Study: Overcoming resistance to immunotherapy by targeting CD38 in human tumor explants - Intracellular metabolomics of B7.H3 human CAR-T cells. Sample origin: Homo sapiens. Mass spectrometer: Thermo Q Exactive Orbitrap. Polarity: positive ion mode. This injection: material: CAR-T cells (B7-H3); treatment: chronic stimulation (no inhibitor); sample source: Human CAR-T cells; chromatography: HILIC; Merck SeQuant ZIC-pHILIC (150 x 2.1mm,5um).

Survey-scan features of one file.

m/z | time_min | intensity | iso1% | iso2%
314.099 | 8.70 | 2.5e5 | - | -
391.029 | 8.70 | 2.3e5 | - | -
301.075 | 8.71 | 6.4e5 | - | -
380.049 | 8.71 | 4.4e5 | - | -
236.077 | 8.71 | 3.8e5 | - | -
230.027 | 8.71 | 3.5e5 | - | -
210.061 | 8.71 | 3.3e5 | - | -
328.114 | 8.71 | 2.9e5 | - | -
198.098 | 8.73 | 1.0e6 | - | -
162.076 | 8.73 | 7.2e5 | - | -
208.046 | 8.73 | 6.1e5 | - | -
243.061 | 8.73 | 4.4e5 | - | -
85.029 | 8.73 | 3.0e5 | - | -
720.056 | 8.73 | 2.4e5 | - | -
707.077 | 8.75 | 1.9e6 | - | -
177.044 | 8.75 | 1.9e6 | - | -
342.045 | 8.75 | 1.8e6 | - | -
287.044 | 8.75 | 1.7e6 | - | -
716.062 | 8.75 | 1.1e6 | - | -
190.035 | 8.75 | 1.1e6 | - | -
552.061 | 8.75 | 1.1e6 | 56 | -
395.048 | 8.75 | 9.9e5 | - | -
79.007 | 8.75 | 5.2e5 | - | -
118.050 | 8.75 | 4.4e5 | - | -
170.045 | 8.75 | 2.5e5 | - | -
346.088 | 8.75 | 2.4e5 | - | -
232.093 | 8.75 | 2.3e5 | - | -
391.054 | 8.77 | 2.1e6 | - | -
179.041 | 8.77 | 2.0e6 | - | -
503.052 | 8.77 | 1.9e6 | - | -
393.051 | 8.77 | 1.8e6 | - | -
450.048 | 8.77 | 1.4e6 | - | -
389.057 | 8.77 | 8.8e5 | - | -
237.108 | 8.77 | 8.2e5 | - | -
79.229 | 8.77 | 6.1e5 | - | -
609.058 | 8.77 | 5.8e5 | - | -
344.042 | 8.77 | 5.4e5 | - | -
452.045 | 8.77 | 4.1e5 | - | -
79.006 | 8.77 | 3.7e5 | - | -
339.048 | 8.77 | 2.7e5 | - | -
500.055 | 8.77 | 2.7e5 | - | -
875.072 | 8.77 | 2.7e5 | - | -
230.047 | 8.77 | 2.5e5 | - | -
283.050 | 8.79 | 1.7e6 | - | -
721.056 | 8.79 | 1.3e6 | - | -
78.067 | 8.79 | 1.2e6 | - | -
605.064 | 8.79 | 1.0e6 | 24 | 97
289.041 | 8.79 | 5.2e5 | - | -
397.045 | 8.79 | 3.6e5 | - | -
611.054 | 8.79 | 2.6e5 | - | -
873.075 | 8.79 | 2.5e5 | - | -
107.066 | 8.81 | 2.0e6 | - | -
495.064 | 8.81 | 1.5e6 | - | -
660.065 | 8.81 | 9.0e5 | - | -
554.058 | 8.81 | 7.5e5 | 50 | 57
181.038 | 8.81 | 7.5e5 | - | -
505.049 | 8.81 | 6.9e5 | - | -
662.062 | 8.81 | 5.5e5 | - | -
79.451 | 8.81 | 5.4e5 | - | -
86.096 | 8.81 | 5.0e5 | - | -
98.984 | 8.81 | 4.9e5 | - | -
79.228 | 8.81 | 4.5e5 | - | -
79.450 | 8.81 | 3.7e5 | - | -
380.112 | 8.81 | 3.3e5 | - | -
714.065 | 8.83 | 1.5e6 | - | -
658.067 | 8.83 | 8.0e5 | - | -
550.064 | 8.83 | 6.1e5 | - | -
656.070 | 8.83 | 5.8e5 | - | -
603.067 | 8.83 | 5.4e5 | - | -
664.058 | 8.83 | 4.0e5 | - | -
144.066 | 8.83 | 3.1e5 | - | -
78.784 | 8.83 | 2.4e5 | - | -
102.055 | 8.85 | 2.3e6 | - | -
74.060 | 8.85 | 9.0e5 | - | -
121.069 | 8.85 | 7.3e5 | - | -
310.113 | 8.85 | 6.8e5 | - | -
124.073 | 8.85 | 5.6e5 | - | -
79.672 | 8.85 | 2.8e5 | - | -
714.031 | 8.85 | 2.4e5 | - | -
203.067 | 8.87 | 2.2e6 | - | -
215.067 | 8.87 | 2.1e6 | - | -
366.133 | 8.87 | 1.9e6 | - | -
78.067 | 8.87 | 1.8e6 | - | -
388.081 | 8.87 | 1.8e6 | - | -
227.067 | 8.87 | 1.2e6 | - | -
80.948 | 8.87 | 8.2e5 | - | -
458.124 | 8.87 | 7.8e5 | - | -
197.056 | 8.87 | 6.5e5 | - | -
187.069 | 8.89 | 2.1e6 | - | -
344.074 | 8.89 | 2.0e6 | - | -
550.135 | 8.89 | 2.0e6 | - | -
422.051 | 8.89 | 1.9e6 | - | -
518.040 | 8.89 | 1.7e6 | - | -
445.164 | 8.89 | 1.6e6 | - | -
414.066 | 8.89 | 1.6e6 | - | -
164.091 | 8.89 | 1.5e6 | - | -
98.984 | 8.89 | 1.3e6 | - | -
114.055 | 8.89 | 1.1e6 | - | -
549.138 | 8.89 | 9.6e5 | - | -
135.096 | 8.89 | 9.5e5 | - | -
387.084 | 8.89 | 9.4e5 | - | -
318.077 | 8.89 | 7.6e5 | - | -
412.118 | 8.89 | 5.9e5 | - | -
167.092 | 8.89 | 4.2e5 | - | -
113.035 | 8.89 | 3.4e5 | - | -
91.735 | 8.89 | 3.1e5 | - | -
102.071 | 8.89 | 3.0e5 | - | -
536.119 | 8.91 | 2.3e6 | - | -
104.103 | 8.91 | 1.9e6 | - | -
523.200 | 8.91 | 1.4e6 | - | -
240.100 | 8.91 | 1.2e6 | - | -
292.156 | 8.91 | 9.2e5 | - | -
537.196 | 8.91 | 7.7e5 | - | -
71.073 | 8.91 | 7.6e5 | - | -
185.102 | 8.91 | 7.4e5 | - | -
117.076 | 8.91 | 4.3e5 | - | -
226.082 | 8.91 | 4.2e5 | - | -
104.095 | 8.91 | 4.2e5 | - | -
225.098 | 8.91 | 4.0e5 | - | -
255.109 | 8.93 | 1.8e6 | - | -
389.180 | 8.93 | 1.4e6 | - | -
698.266 | 8.93 | 1.0e6 | - | -
133.074 | 8.93 | 9.7e5 | - | -
384.066 | 8.93 | 9.4e5 | - | -
469.198 | 8.93 | 7.1e5 | - | -
274.212 | 8.93 | 6.9e5 | - | -
221.019 | 8.93 | 6.2e5 | - | -
166.027 | 8.93 | 5.0e5 | - | -
256.105 | 8.93 | 4.5e5 | - | -
71.072 | 8.93 | 4.2e5 | - | -
270.110 | 8.93 | 4.1e5 | - | -
175.073 | 8.93 | 3.8e5 | - | -
393.103 | 8.93 | 3.3e5 | - | -
258.218 | 8.94 | 2.3e6 | - | -
258.137 | 8.94 | 2.1e6 | - | -
109.076 | 8.94 | 1.4e6 | - | -
146.165 | 8.94 | 1.1e6 | - | -
269.095 | 8.94 | 9.4e5 | - | -
440.130 | 8.94 | 6.1e5 | - | -
186.160 | 8.94 | 6.0e5 | - | -
166.063 | 8.94 | 5.2e5 | - | -
156.074 | 8.94 | 4.4e5 | - | -
170.045 | 8.94 | 3.6e5 | - | -
290.135 | 8.96 | 7.5e5 | - | -
468.123 | 8.96 | 6.1e5 | - | -
198.088 | 8.96 | 6.0e5 | - | -
294.110 | 8.96 | 5.2e5 | - | -
454.126 | 8.96 | 3.5e5 | - | -
104.111 | 8.98 | 2.1e6 | - | -
431.148 | 8.98 | 1.0e6 | - | -
118.066 | 8.98 | 9.4e5 | - | -
114.066 | 8.98 | 7.9e5 | - | -
100.112 | 8.98 | 5.5e5 | - | -
104.080 | 8.98 | 5.3e5 | - | -
86.097 | 9.00 | 2.3e6 | - | -
86.060 | 9.00 | 1.8e6 | - | -
288.056 | 9.00 | 1.0e6 | - | -
104.135 | 9.00 | 8.8e5 | - | -
104.119 | 9.00 | 5.8e5 | - | -
243.184 | 9.00 | 5.6e5 | - | -
278.141 | 9.00 | 4.4e5 | - | -
363.071 | 9.00 | 4.2e5 | - | -
157.097 | 9.00 | 4.1e5 | - | -
179.082 | 9.00 | 3.8e5 | - | -
155.082 | 9.00 | 3.3e5 | - | -
134.081 | 9.00 | 2.6e5 | - | -
385.053 | 9.02 | 5.8e5 | - | -
399.049 | 9.02 | 5.0e5 | - | -
212.103 | 9.04 | 2.0e6 | - | -
293.011 | 9.04 | 9.0e5 | - | -
296.098 | 9.04 | 7.9e5 | - | -
172.108 | 9.04 | 7.5e5 | - | -
358.115 | 9.04 | 6.3e5 | - | -
404.130 | 9.04 | 4.0e5 | - | -
116.071 | 9.04 | 3.3e5 | - | -
309.129 | 9.06 | 1.6e6 | - | -
217.130 | 9.06 | 9.2e5 | - | -
229.130 | 9.06 | 7.1e5 | - | -
182.085 | 9.06 | 7.0e5 | - | -
98.984 | 9.06 | 4.6e5 | - | -
144.048 | 9.06 | 4.3e5 | - | -
165.080 | 9.06 | 4.0e5 | - | -
316.114 | 9.06 | 2.9e5 | - | -
244.082 | 9.06 | 2.9e5 | - | -
214.071 | 9.06 | 2.6e5 | - | -
345.057 | 9.08 | 1.4e6 | - | -
122.071 | 9.08 | 1.1e6 | - | -
430.110 | 9.08 | 6.9e5 | - | -
118.066 | 9.08 | 4.9e5 | - | -
111.056 | 9.08 | 4.8e5 | - | -
181.097 | 9.08 | 4.3e5 | - | -
314.993 | 9.08 | 3.5e5 | - | -
200.056 | 9.08 | 3.3e5 | - | -
154.057 | 9.08 | 3.1e5 | - | -
189.037 | 9.08 | 2.7e5 | - | -
126.066 | 9.08 | 2.6e5 | - | -
377.086 | 9.08 | 2.4e5 | - | -
273.120 | 9.10 | 1.8e6 | 10 | -
247.093 | 9.10 | 1.2e6 | - | -
349.114 | 9.10 | 6.7e5 | - | -
